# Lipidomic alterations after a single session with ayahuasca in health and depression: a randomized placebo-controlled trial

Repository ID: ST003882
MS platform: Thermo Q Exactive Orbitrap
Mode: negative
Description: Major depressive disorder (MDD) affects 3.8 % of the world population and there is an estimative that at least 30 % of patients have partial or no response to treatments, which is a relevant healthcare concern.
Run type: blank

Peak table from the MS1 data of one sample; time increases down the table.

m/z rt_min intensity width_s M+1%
419.240 10.94 2.0e5 9 -
194.989 10.94 2.0e5 6 -
329.233 10.94 1.8e5 4 -
508.518 10.95 3.8e5 9 -
303.182 10.95 2.3e5 4 -
503.287 10.95 2.0e5 5 -
759.403 10.97 3.5e5 18 56
394.981 10.97 3.1e5 6 -
399.239 10.97 2.4e5 6 -
275.026 10.97 2.4e5 23 -
216.917 10.97 2.3e5 21 -
144.111 10.97 2.3e5 11 -
213.016 10.97 2.3e5 11 -
173.004 10.97 2.0e5 3 -
689.681 10.97 1.9e5 8 -
531.283 10.98 3.3e5 84 -
226.145 10.98 1.9e5 9 -
104.303 10.98 1.7e5 13 -
437.436 10.99 3.6e5 17 -
791.749 10.99 3.5e5 9 -
925.809 10.99 2.3e5 4 -
620.299 10.99 2.1e5 9 -
651.247 10.99 2.0e5 6 -
341.223 10.99 2.0e5 9 -
464.016 11.00 2.7e5 65 -
447.271 11.00 2.6e5 11 -
422.302 11.00 2.3e5 6 -
215.165 11.00 2.2e5 5 -
389.291 11.00 1.7e5 8 -
172.142 11.01 2.9e5 22 -
270.252 11.01 2.2e5 8 -
229.144 11.01 1.9e5 4 -
333.192 11.03 2.5e5 6 -
429.213 11.04 3.0e5 28 -
417.250 11.04 2.8e5 6 -
931.514 11.04 2.6e5 7 -
198.976 11.04 2.2e5 14 -
375.239 11.04 1.9e5 8 -
301.078 11.05 2.2e5 9 -
327.145 11.05 2.1e5 4 -
227.053 11.05 2.0e5 5 -
317.019 11.07 2.3e5 8 -
585.331 11.07 2.0e5 6 -
300.081 11.09 2.6e5 9 -
379.198 11.09 2.2e5 4 -
216.004 11.09 2.2e5 5 -
224.023 11.10 2.8e5 26 -
338.240 11.10 2.4e5 11 -
203.983 11.10 2.1e5 18 -
303.182 11.10 2.0e5 3 -
776.575 11.11 3.5e5 4 -
303.145 11.11 2.7e5 6 -
328.885 11.11 1.9e5 8 -
168.020 11.11 1.5e5 6 -
306.027 11.12 3.5e5 43 -
982.563 11.12 3.2e5 10 -
469.029 11.13 3.4e5 85 -
457.999 11.13 2.8e5 7 -
853.536 11.13 2.5e5 6 -
878.533 11.13 2.3e5 5 -
889.513 11.13 2.2e5 10 -
387.239 11.13 2.2e5 8 -
760.764 11.14 3.9e5 9 -
489.270 11.14 2.6e5 7 -
466.471 11.14 2.3e5 4 -
373.223 11.14 2.2e5 9 -
417.323 11.16 3.3e5 28 -
429.250 11.16 2.4e5 13 -
375.239 11.16 2.1e5 5 -
325.239 11.17 2.3e5 16 -
408.190 11.17 2.2e5 16 -
313.238 11.17 1.9e5 7 -
309.205 11.18 3.6e5 110 -
360.977 11.18 3.2e5 8 -
269.176 11.18 2.1e5 11 -
465.987 11.18 2.0e5 7 -
150.002 11.18 1.8e5 4 -
141.023 11.19 3.8e5 20 -
937.595 11.19 3.6e5 10 -
475.255 11.19 2.8e5 23 -
473.239 11.19 2.5e5 7 -
747.582 11.20 3.5e5 16 -
141.061 11.20 2.1e5 11 -
479.484 11.22 3.8e5 16 -
919.569 11.22 3.7e5 8 -
881.622 11.22 3.6e5 15 -
842.593 11.22 3.6e5 18 -
1111.569 11.22 3.4e5 11 -
963.551 11.22 3.3e5 16 -
621.001 11.22 2.5e5 10 -
208.016 11.22 1.8e5 6 -
871.592 11.23 3.1e5 15 -
1004.608 11.23 2.7e5 9 -
144.111 11.23 2.3e5 11 -
461.276 11.23 1.9e5 9 -
802.811 11.24 3.2e5 7 -
447.271 11.24 2.9e5 11 -
899.615 11.24 2.8e5 6 -
447.224 11.24 2.7e5 16 -
182.989 11.24 2.4e5 3 -
170.911 11.24 2.3e5 11 -
195.103 11.24 1.7e5 6 -
964.550 11.25 2.6e5 7 -
911.614 11.25 2.2e5 6 -
633.619 11.25 2.1e5 6 -
835.614 11.25 2.0e5 6 -
448.997 11.25 2.0e5 7 -
882.624 11.26 2.6e5 11 -
962.555 11.27 3.6e5 16 -
1075.594 11.27 3.4e5 7 -
494.341 11.27 3.2e5 6 -
285.026 11.27 2.6e5 13 -
245.139 11.27 2.3e5 10 -
323.221 11.29 3.5e5 94 -
300.080 11.29 2.5e5 4 -
477.325 11.29 2.3e5 9 -
873.587 11.30 3.2e5 11 -
125.043 11.30 2.7e5 24 -
807.622 11.30 2.6e5 10 -
301.202 11.30 2.5e5 14 -
897.639 11.31 2.8e5 6 -
422.302 11.31 2.4e5 8 -
872.596 11.31 2.3e5 6 -
801.552 11.31 2.1e5 11 -
216.918 11.31 1.9e5 9 -
850.633 11.32 3.5e5 11 -
470.279 11.32 3.3e5 26 -
403.270 11.32 3.1e5 93 -
125.995 11.32 2.4e5 8 -
651.246 11.32 1.9e5 6 -
643.555 11.33 2.9e5 35 -
385.188 11.33 2.9e5 24 -
555.302 11.33 2.6e5 7 -
351.252 11.33 2.5e5 14 -
531.317 11.33 2.2e5 8 -
224.023 11.33 2.2e5 9 -
208.016 11.33 1.8e5 12 -
137.061 11.33 1.7e5 4 -
977.922 11.35 2.8e5 12 -
287.045 11.36 2.5e5 34 -
410.162 11.36 2.0e5 11 -
396.983 11.36 1.7e5 8 -
204.000 11.37 3.3e5 16 -
257.052 11.37 2.8e5 68 -
198.976 11.37 2.1e5 7 -
521.530 11.38 3.1e5 13 -
255.161 11.38 1.9e5 5 -
140.972 11.38 1.7e5 8 -
457.999 11.39 3.0e5 21 -
141.012 11.39 2.7e5 8 -
437.027 11.39 1.9e5 8 -
447.271 11.41 3.2e5 30 -
475.175 11.41 2.8e5 29 -
355.286 11.41 2.1e5 9 -
182.989 11.41 1.9e5 4 -
353.306 11.41 1.9e5 4 -
211.098 11.41 1.9e5 7 -
173.004 11.42 2.9e5 42 -
523.256 11.42 2.2e5 6 -
307.096 11.42 2.0e5 5 -
465.273 11.42 1.8e5 7 -
321.156 11.43 2.3e5 9 -
305.176 11.43 2.0e5 3 -
100.934 11.43 1.8e5 4 -
379.198 11.44 2.7e5 6 -
217.088 11.44 2.0e5 10 -
423.421 11.44 1.8e5 5 -
885.901 11.45 3.0e5 6 -
847.652 11.45 2.6e5 17 -
389.291 11.45 2.0e5 19 -
419.240 11.45 2.0e5 7 -
150.002 11.45 1.8e5 14 -
362.982 11.47 3.7e5 99 -
459.224 11.48 2.3e5 7 -
137.061 11.48 2.0e5 9 -
347.208 11.48 2.0e5 6 -
479.323 11.49 2.8e5 25 -
927.947 11.49 2.7e5 6 -
519.149 11.49 2.3e5 11 -
143.035 11.49 1.7e5 3 -
300.081 11.50 2.6e5 8 -
306.027 11.50 2.4e5 28 -
144.111 11.50 2.4e5 7 -
170.911 11.50 2.3e5 22 -
213.077 11.50 2.2e5 4 -
209.067 11.50 2.1e5 12 -
377.967 11.50 2.1e5 10 -
687.572 11.50 2.0e5 6 -
169.051 11.50 1.9e5 10 -
320.110 11.50 1.9e5 11 -
141.062 11.50 1.8e5 4 -
131.071 11.50 1.7e5 4 -
703.734 11.51 3.8e5 7 60
670.574 11.51 2.3e5 11 -
359.244 11.51 2.2e5 7 -
385.260 11.51 2.1e5 10 -
392.157 11.51 1.9e5 9 -
517.265 11.51 1.7e5 8 -
469.158 11.52 2.4e5 12 -
255.160 11.52 2.1e5 6 -
